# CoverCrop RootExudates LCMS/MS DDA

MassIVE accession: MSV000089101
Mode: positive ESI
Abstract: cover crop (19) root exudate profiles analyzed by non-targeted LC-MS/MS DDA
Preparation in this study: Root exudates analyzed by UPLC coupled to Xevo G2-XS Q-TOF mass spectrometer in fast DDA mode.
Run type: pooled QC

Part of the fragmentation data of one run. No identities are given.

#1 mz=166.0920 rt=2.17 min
Peak m/z: 148.114 84.962 120.082 109.077 121.090 77.039 120.076 92.061 149.113 93.072 120.088 91.055 106.064 118.063 146.094 147.107 124.040 79.048 67.061 94.067 122.027 92.048 133.087 103.022 103.057 93.062 120.055 94.027 139.051 149.056 84.940 120.044 81.054 121.068 94.032 150.087
Height: 100 42 36 23 18 16 16 14 12 11 10 10 9 9 8 8 6 6 6 5 5 5 5 4 4 4 4 4 4 4 4 4 3 3 3 3

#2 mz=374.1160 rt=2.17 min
Peak m/z: 212.090 212.100 126.059 147.042 126.051 213.090 168.071 116.077 224.982 156.102 161.076 214.081 240.120 201.003 213.104 267.121 269.005 239.066 254.125 112.077 124.082 187.039 199.105 315.163 148.053 201.088 271.110 212.010 147.064 328.110 130.063 139.099 176.081 223.071 313.209 120.054
Height: 100 61 39 34 30 16 11 7 7 6 6 6 6 6 5 5 5 5 5 4 4 4 4 4 4 4 4 4 4 4 4 3 3 3 3 3

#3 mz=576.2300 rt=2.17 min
Peak m/z: 391.179 244.131 391.192 315.122 444.167 392.182 133.097 130.048 138.053 116.072 262.140 558.241 374.184 259.091 373.172 416.166 313.126 335.696 445.171 310.146 372.104 515.103 287.130 181.096 126.062 240.132 361.050 416.153 115.090 71.074 532.040 297.093 245.130 398.008 144.070 138.064
Height: 100 34 30 28 24 23 22 14 13 11 9 9 9 9 9 8 8 8 7 6 6 6 6 6 5 4 4 4 4 3 3 3 3 3 3 3

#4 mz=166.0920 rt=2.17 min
Peak m/z: 148.114 84.961 120.082 148.106 106.066 94.031 133.091 109.075 77.037 140.056 146.099 121.087 66.034 120.046 91.056 79.062 92.057 124.079 103.054 122.026 107.073 118.063 104.008 120.090 133.085 74.018 79.051 94.024 123.092 149.122 93.053 105.066 125.080 103.016 119.092 122.102
Height: 100 49 39 34 22 22 21 20 19 19 17 15 14 12 11 11 10 10 10 9 9 9 8 8 8 8 8 7 7 7 6 6 6 5 5 5

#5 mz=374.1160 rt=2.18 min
Peak m/z: 212.092 126.058 147.041 99.046 284.089 310.153 213.099 155.048 174.099 273.149 158.031 283.091 232.102 215.117 193.093 157.058 157.045 234.075 221.080 227.063 87.055 217.104 358.145 338.067 204.202 292.838 315.189 158.046 274.090 362.069 147.089 121.037 119.049 228.144 264.166 344.158
Height: 100 55 15 11 11 11 10 10 10 10 9 9 9 8 8 8 7 7 7 7 7 7 7 6 6 6 6 6 6 6 6 5 5 5 5 5

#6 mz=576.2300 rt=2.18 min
Peak m/z: 391.183 444.162 315.120 392.191 133.100 373.175 259.096 558.256 244.127 262.141 259.085 138.059 244.137 168.063 357.163 126.057 181.101 241.164 260.101 186.077 343.838 115.082 136.065 416.161 373.192 115.094 102.057 144.069 175.018 287.121 116.066 116.072 130.050 260.117 171.049 325.155
Height: 100 32 27 25 25 17 14 13 13 12 10 8 7 6 6 6 6 6 6 6 5 5 5 5 5 5 4 4 4 4 4 4 4 3 3 3

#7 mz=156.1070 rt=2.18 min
Peak m/z: 111.045 130.064 83.084 120.087 74.060 128.057 73.002 128.044 68.050 83.091 115.057 114.036 129.062 82.057 74.938 53.043 122.077 141.047 77.039 83.072 55.055 93.044 127.053 82.053 99.007 116.054 142.053 55.048 56.051 70.026 83.012 110.076 138.028 140.050 65.040 89.037
Height: 100 92 22 15 12 11 11 11 10 9 9 8 7 7 7 7 7 7 6 6 6 6 6 6 6 6 6 6 6 6 6 6 6 6 5 5

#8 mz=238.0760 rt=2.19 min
Peak m/z: 146.097 193.113 180.074 221.027 91.055 165.066 151.121 118.064 105.072 155.115 134.091 159.091 109.070 178.050 180.061 117.074 175.120 181.082 150.091 119.079 139.054 181.072 192.136 123.078 109.108 176.103 119.088 120.076 147.110 202.129 134.098 136.057 107.047 147.066 195.087 111.057
Height: 100 18 15 10 10 9 9 9 9 8 8 8 8 8 7 7 7 7 7 7 7 7 7 7 6 6 6 6 5 5 5 5 4 4 4 4

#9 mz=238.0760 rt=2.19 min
Peak m/z: 146.096 180.064 118.064 120.079 103.057 117.057 128.059 187.100 175.124 91.057 121.077 106.067 179.116 125.072 131.069 93.075 110.096 119.068 210.091 117.068 193.076 221.069 129.080 152.033 209.065 135.078 151.089 202.122 124.076 177.049 224.139 203.084 181.068 105.070 111.088 176.109
Height: 100 70 29 27 21 20 19 19 17 14 14 13 13 13 12 12 12 12 11 11 11 11 11 11 11 10 10 10 10 9 9 9 9 8 8 8

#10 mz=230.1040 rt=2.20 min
Peak m/z: 110.096 123.079 110.103 111.078 212.132 154.095 100.080 95.073 105.068 97.089 84.084 125.101 168.144 84.078 91.058 152.086 154.084 109.106 93.071 124.077 148.056 122.093 100.073 135.085 126.102 107.082 125.095 137.066 213.135 94.062 124.114 157.068 136.085 110.029 121.042 210.063
Height: 100 93 43 32 31 25 25 23 22 21 20 20 20 19 19 17 15 14 12 12 11 11 11 11 11 11 11 11 10 10 10 10 9 9 9 9

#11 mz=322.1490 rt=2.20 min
Peak m/z: 304.174 146.060 146.068 286.180 304.188 286.162 186.077 128.057 280.103 204.073 138.055 208.116 163.060 233.136 77.045 167.070 187.066 115.036 169.059 250.147 147.043 174.057 97.025 204.086 268.170 145.043 164.077 111.044 129.061 222.927 85.061 121.053 124.111 172.045 240.121 307.103
Height: 100 75 47 29 23 16 14 13 10 10 10 10 9 9 8 7 7 6 6 6 6 6 6 6 6 5 5 5 5 5 5 5 5 5 5 4

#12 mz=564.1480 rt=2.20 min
Peak m/z: 327.110 448.139 448.156 504.145 404.153 201.064 328.104 145.072 368.138 368.157 267.072 386.143 449.151 460.154 405.169 326.119 267.081 364.116 297.091 309.102 505.156 356.142 304.090 305.116 405.156 430.140 339.115 239.080 387.139 203.072 313.137 478.157 340.098 255.070 255.080 362.149
Height: 100 45 34 28 26 19 16 13 12 12 11 10 10 9 8 8 7 7 7 7 6 6 5 5 5 5 5 5 5 4 4 4 4 4 4 4

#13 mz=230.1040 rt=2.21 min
Peak m/z: 123.082 110.096 111.082 212.128 126.096 84.078 107.089 170.065 95.074 110.102 195.102 143.075 94.064 131.049 111.101 154.093 168.137 125.097 138.066 105.076 152.087 111.072 93.069 188.086 144.077 155.069 142.086 196.106 176.120 124.111 138.094 145.075 154.070 171.087 97.017 109.065
Height: 100 51 34 31 18 12 12 12 11 11 11 9 9 9 9 8 8 7 7 6 6 6 6 6 6 6 5 5 5 5 5 5 5 5 5 5

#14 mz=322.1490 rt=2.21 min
Peak m/z: 304.178 146.060 128.048 169.054 158.062 127.064 287.184 146.071 124.043 83.071 220.138 236.087 139.037 305.110 170.960 286.171 131.081 218.088 125.072 182.067 138.051 201.063 305.181 177.141 180.076 257.164 176.053 231.978 147.068 133.076 150.089 185.991 166.080 187.041 278.309 127.041
Height: 100 63 42 27 24 24 23 19 19 18 16 16 16 15 14 14 14 14 12 12 12 12 12 12 11 11 11 11 10 10 10 10 9 9 9 9

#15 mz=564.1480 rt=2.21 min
Peak m/z: 327.111 448.144 328.113 404.160 201.070 386.144 267.078 297.108 268.085 504.140 285.084 345.119 368.133 326.114 309.098 328.092 309.111 145.082 449.175 368.147 460.161 261.094 486.120 314.109 255.083 383.088 387.151 201.048 294.095 312.155 378.038 286.082 364.128 139.029 304.088 342.051
Height: 100 34 28 25 18 16 14 12 10 9 9 8 8 8 7 7 7 7 7 7 6 6 6 6 6 6 6 6 6 5 5 5 5 5 5 5

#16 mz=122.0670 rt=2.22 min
Peak m/z: 106.066 79.054 107.072 77.038 120.082 80.059 77.043 120.086 107.051 80.054 107.084 104.055 81.065 95.047 65.041 93.052 118.868 81.033 78.036 78.047 118.062 93.043 105.042 81.060 77.914 81.073 94.029 108.070 119.066
Height: 100 62 54 49 43 21 19 18 11 10 10 9 6 6 6 6 6 5 5 5 5 4 4 4 4 4 4 4 4

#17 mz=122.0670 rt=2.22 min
Peak m/z: 106.067 107.075 79.053 77.041 103.062 81.071 120.078 65.042 66.050 92.042 95.056 108.076 122.067 54.044 81.051 92.054 53.041 79.872 80.045 89.034 78.043 80.056 117.053 95.070 120.086
Height: 100 51 34 18 16 10 8 5 4 4 4 4 4 3 3 3 3 3 3 3 3 3 3 3 3

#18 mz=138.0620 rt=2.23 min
Peak m/z: 95.073 108.082 122.061 94.064 123.070 92.052 94.072 136.078 77.039 93.069 91.054 136.071 110.060 120.040 110.094 110.101 96.079 67.055 80.056 136.085 78.035 121.034 95.051 93.076 109.078 55.934 109.085 81.059 92.038 83.060 55.940 77.033 79.057 108.045 93.057 106.067
Height: 100 100 100 97 68 56 45 42 35 25 25 20 17 17 15 15 14 14 14 13 13 12 11 11 11 10 10 9 9 9 9 8 8 8 8 8

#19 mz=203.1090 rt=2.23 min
Peak m/z: 84.045 130.052 130.070 133.074 185.076 161.012 160.066 145.097 131.063 130.062 146.101 149.074 186.122 157.079 162.126 113.115 85.051 101.049 199.092 113.041 72.949 175.107 175.139 107.089 120.979 103.037 117.076 137.108 145.089 185.062 117.914 148.107 157.071 162.131 132.086 158.004
Height: 100 36 33 26 24 24 20 20 17 17 16 16 15 15 14 13 12 11 11 10 10 10 10 8 8 7 7 7 7 7 7 7 7 7 7 7

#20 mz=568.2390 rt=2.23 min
Peak m/z: 550.248 244.156 262.167 551.258 226.141 178.127 244.164 245.152 186.102 208.144 178.121 388.198 226.153 497.262 532.248 532.231 130.053 204.085 336.128 190.137 471.104 550.277 256.161 272.162 227.158 127.086 328.108 535.202 331.040 388.179 332.115 406.171 406.198 114.052 524.172 234.136
Height: 100 86 82 51 39 36 31 21 20 20 18 17 15 14 13 11 10 10 10 9 9 9 9 9 8 8 8 8 8 8 7 7 7 7 7 7

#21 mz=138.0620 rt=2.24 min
Peak m/z: 94.065 108.079 122.062 136.076 93.070 123.071 108.087 95.075 77.040 109.085 110.097 138.064 123.061 91.052 136.084 95.049 96.080 110.083 109.073 95.057 80.051 103.062 120.082 81.056 108.039 121.094 92.049 111.051 80.047 78.041 81.039 122.035 81.034 110.059 83.034 55.939
Height: 100 67 51 45 39 37 35 35 27 23 22 19 19 18 16 13 12 11 10 10 10 10 9 8 8 8 8 8 7 7 7 6 6 6 5 5

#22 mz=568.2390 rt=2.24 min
Peak m/z: 244.155 178.122 550.258 262.164 551.258 550.235 208.130 133.055 532.242 199.043 208.140 406.192 191.076 226.150 370.183 334.108 551.147 406.217 245.157 226.135 388.191 127.036 179.014 281.121 203.086 424.174 446.123 263.164 426.153 450.186 188.121 228.170 305.073 253.095 388.208 528.090
Height: 100 65 47 32 27 22 21 17 15 15 13 12 12 12 12 12 11 11 11 10 10 10 10 10 9 9 9 9 8 8 8 8 7 7 7 7

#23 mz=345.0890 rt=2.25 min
Peak m/z: 267.078 157.079 239.081 250.071 267.093 184.066 237.069 255.075 212.041 95.060 227.090 268.075 297.054 328.190 112.109 185.131 191.002 159.099 282.109 191.108 255.085 145.105 142.055 192.099 124.041 257.087 136.086 211.060 214.141 212.078 309.115 243.105 310.123 190.083 245.879 143.052
Height: 100 53 32 24 18 16 15 13 13 12 11 10 10 10 10 9 9 9 9 8 8 8 8 8 7 7 7 7 7 7 7 7 7 6 6 6

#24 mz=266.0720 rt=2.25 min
Peak m/z: 221.074 88.041 150.074 239.085 130.049 84.046 211.086 249.070 223.086 207.087 248.131 220.086 178.060 195.098 131.065 188.115 222.080 193.078 121.089 203.112 181.107 237.070 175.005 201.112 194.080 149.064 239.073 112.036 163.091 99.031 149.048 163.084 151.024 178.072 161.104 193.087
Height: 100 36 23 22 19 19 15 14 12 11 10 10 10 9 8 8 8 8 7 6 6 6 6 6 6 5 5 5 5 5 5 5 5 5 5 5

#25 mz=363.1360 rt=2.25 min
Peak m/z: 216.114 214.143 217.116 141.072 301.100 327.048 262.124 232.151 291.095 346.197 329.132 198.081 184.054 202.071 211.083 265.107 273.094 305.153 261.102 109.100 145.082 243.089 316.098 258.033 243.069 261.055 157.076 346.182 133.105 159.100 254.097 327.135 345.111 248.062 304.159 126.056
Height: 100 20 12 8 7 6 6 5 5 5 5 4 4 4 4 4 4 3 3 3 3 3 3 3 3 3 3 3 3 3 3 3 3 3 3 2

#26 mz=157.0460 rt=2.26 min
Peak m/z: 130.068 130.060 103.056 140.048 128.050 131.077 155.060 129.058 129.041 143.072 115.055 131.063 111.045 117.059 140.057 63.004 72.940 89.036 112.111 127.052 142.068 98.057 102.052 117.054 83.011 130.158 102.027 116.049 143.049
Height: 100 30 14 10 9 9 8 8 7 6 6 5 5 4 3 3 3 3 3 3 3 2 2 2 2 2 2 2 2

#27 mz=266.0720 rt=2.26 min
Peak m/z: 221.069 221.084 237.067 130.054 88.038 150.076 222.079 239.083 223.087 193.074 211.089 84.049 120.016 251.077 130.045 220.090 203.117 165.086 175.011 197.072 107.048 230.151 124.038 223.096 146.095 183.948 211.072 150.089 157.107 205.089 177.061 201.009 249.138 145.087 192.095 121.004
Height: 100 25 20 17 15 13 12 11 11 11 10 7 7 6 6 5 5 5 5 5 4 4 4 4 4 4 4 4 4 4 4 3 3 3 3 3

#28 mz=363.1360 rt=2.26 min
Peak m/z: 216.113 216.126 217.112 214.143 217.124 202.078 185.085 212.095 261.097 184.068 193.079 136.047 259.066 254.100 346.146 208.106 194.083 162.084 211.096 283.020 236.094 218.117 210.099 202.068 301.092 231.097 262.090 232.162 159.094 192.062 255.091 256.133 106.046 169.104 175.030 213.011
Height: 100 46 21 16 12 12 11 11 10 9 9 9 9 9 8 8 8 7 7 7 7 6 6 6 6 6 6 6 5 5 5 5 5 5 5 5

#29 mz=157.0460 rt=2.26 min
Peak m/z: 130.066 128.051 129.057 112.113 129.069 77.037 103.059 115.051 70.067 93.059 103.053 69.072 131.066 55.060 103.048 111.037 72.983 115.044 143.076 111.009 96.038 115.058 85.035 111.047 100.054 104.064 112.987 116.053 116.073
Height: 100 11 10 7 7 7 6 6 6 5 5 5 5 5 5 5 4 4 3 3 3 2 2 2 2 2 2 2 2

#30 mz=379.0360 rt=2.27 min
Peak m/z: 233.028 147.043 147.057 169.026 119.047 279.101 71.070 117.042 148.050 156.081 216.079 263.116 254.106 242.047 203.007 145.075 322.119 247.125 135.045 157.047 231.111 264.075 275.118 362.229 125.025 180.962 186.027 234.038 234.072 264.186 188.144 283.117 301.063 144.099 236.062 333.127
Height: 100 62 14 12 11 11 10 10 9 8 8 7 6 6 6 6 6 5 5 5 5 5 4 4 4 4 4 4 4 4 4 4 4 4 4 4

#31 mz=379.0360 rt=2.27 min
Peak m/z: 233.027 147.044 169.025 233.036 147.058 148.053 269.078 157.103 234.024 174.025 234.038 138.056 184.056 145.089 229.079 362.175 203.088 216.067 100.034 126.049 217.064 290.115 119.052 279.096 273.068 297.116 248.973 174.017 172.076 252.138 273.042 297.081 183.102 200.065 230.146 272.064
Height: 100 68 32 29 25 17 12 12 12 11 11 10 10 10 9 9 9 9 8 8 8 7 7 7 6 6 6 6 6 5 5 5 5 5 5 5

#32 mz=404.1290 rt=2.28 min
Peak m/z: 267.077 327.104 145.080 296.053 138.067 317.171 157.074 222.104 242.101 201.075 202.089 255.090 346.135 255.079 215.087 252.081 327.064 328.103 326.100 156.103 303.973 148.066 285.086 223.120 226.100 387.119 292.080 363.043 266.115 345.129 199.085 126.078 173.126 341.203 370.072 138.057
Height: 100 26 23 22 22 19 18 18 16 15 14 14 13 13 12 12 11 10 10 10 10 10 10 9 9 9 8 8 8 8 8 8 8 8 7 7

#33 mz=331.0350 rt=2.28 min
Peak m/z: 215.055 151.043 144.106 130.065 202.110 100.080 195.122 181.081 184.085 197.044 81.070 151.028 171.051 313.044 122.078 140.986 134.100 272.073 119.040 190.096 214.097 139.092 141.065 185.168 111.008 125.025 289.999 193.067 230.157 254.104 186.014 196.154 198.964 216.035 93.069 124.081
Height: 100 22 20 18 15 12 10 10 9 8 8 7 7 7 7 7 6 6 6 6 6 6 6 5 5 5 5 5 5 5 5 5 5 5 5 5

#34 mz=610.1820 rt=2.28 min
Peak m/z: 327.108 448.150 386.145 404.161 328.109 449.149 345.124 261.094 567.220 368.153 309.099 387.145 368.135 364.123 566.203 345.136 267.072 364.109 507.172 333.163 405.173 491.228 320.122 449.168 171.098 201.076 326.126 430.143 198.088 268.078 285.094 420.975 356.142 492.185 461.071 256.078
Height: 100 36 32 21 16 16 12 10 10 10 9 9 8 7 7 7 6 6 6 6 5 5 5 5 5 5 5 5 5 5 5 5 4 4 4 4

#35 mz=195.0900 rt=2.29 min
Peak m/z: 135.091 137.107 178.129 129.082 150.089 133.080 121.082 149.117 145.084 122.064 126.085 80.051 125.042 122.096 92.064 121.032 70.067 137.072 149.075 94.064 136.109 168.078 134.097 133.088 137.117 105.078 151.062 177.097 68.053 132.045 136.054 123.071 137.127 136.074 165.065 109.086
Height: 100 23 20 20 19 18 18 17 16 14 13 13 12 12 11 11 10 10 10 10 10 9 9 9 8 8 8 8 8 8 8 7 7 7 7 7

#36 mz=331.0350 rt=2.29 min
Peak m/z: 215.052 151.044 151.037 216.057 164.106 313.064 182.116 199.089 178.099 270.143 251.070 199.052 154.093 310.690 112.082 209.901 197.068 94.999 134.098 138.090 234.010 227.085 285.041 164.041 197.095 229.066 96.045 162.061 244.089 262.145 155.078 200.123 217.097 242.035 254.052 312.983
Height: 100 23 18 14 11 11 11 11 9 8 8 8 7 7 7 6 6 6 6 6 6 6 6 6 5 5 5 5 5 5 5 5 5 5 5 5

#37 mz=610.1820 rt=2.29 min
Peak m/z: 327.109 448.147 404.163 386.147 507.174 449.149 267.076 566.221 368.131 364.115 448.176 567.214 145.080 405.158 328.107 345.122 592.199 255.084 482.172 157.084 281.113 592.140 356.132 346.108 302.143 564.721 524.206 241.101 261.089 489.170 593.188 326.127 297.102 326.109 285.082 368.158
Height: 100 47 29 23 20 18 17 17 11 11 11 11 9 9 8 8 8 7 7 7 7 7 6 6 6 6 5 5 5 5 5 5 5 5 4 4

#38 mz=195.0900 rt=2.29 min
Peak m/z: 135.093 136.095 136.054 122.093 149.110 122.086 108.057 166.077 136.078 149.121 79.054 109.105 131.061 150.092 118.081 95.062 110.092 124.030 177.123 99.007 161.109 163.120 181.059 153.046 177.041 178.124 108.084 119.091 140.062 121.042 123.065 133.068 133.102 145.087 160.041 118.067
Height: 100 17 15 12 12 12 11 10 9 9 8 8 8 8 8 7 7 7 6 6 6 6 6 6 6 5 5 5 5 5 5 5 5 5 5 5

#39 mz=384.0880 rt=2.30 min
Peak m/z: 252.073 234.065 162.080 136.063 253.079 206.068 188.057 192.054 162.073
Height: 100 11 10 9 9 7 5 5 4

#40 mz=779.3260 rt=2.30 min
Peak m/z: 576.253 779.333 577.253 391.188 391.172 578.263 133.104 558.255 258.105 262.146 510.058
Height: 100 88 27 7 6 4 3 3 3 3 2
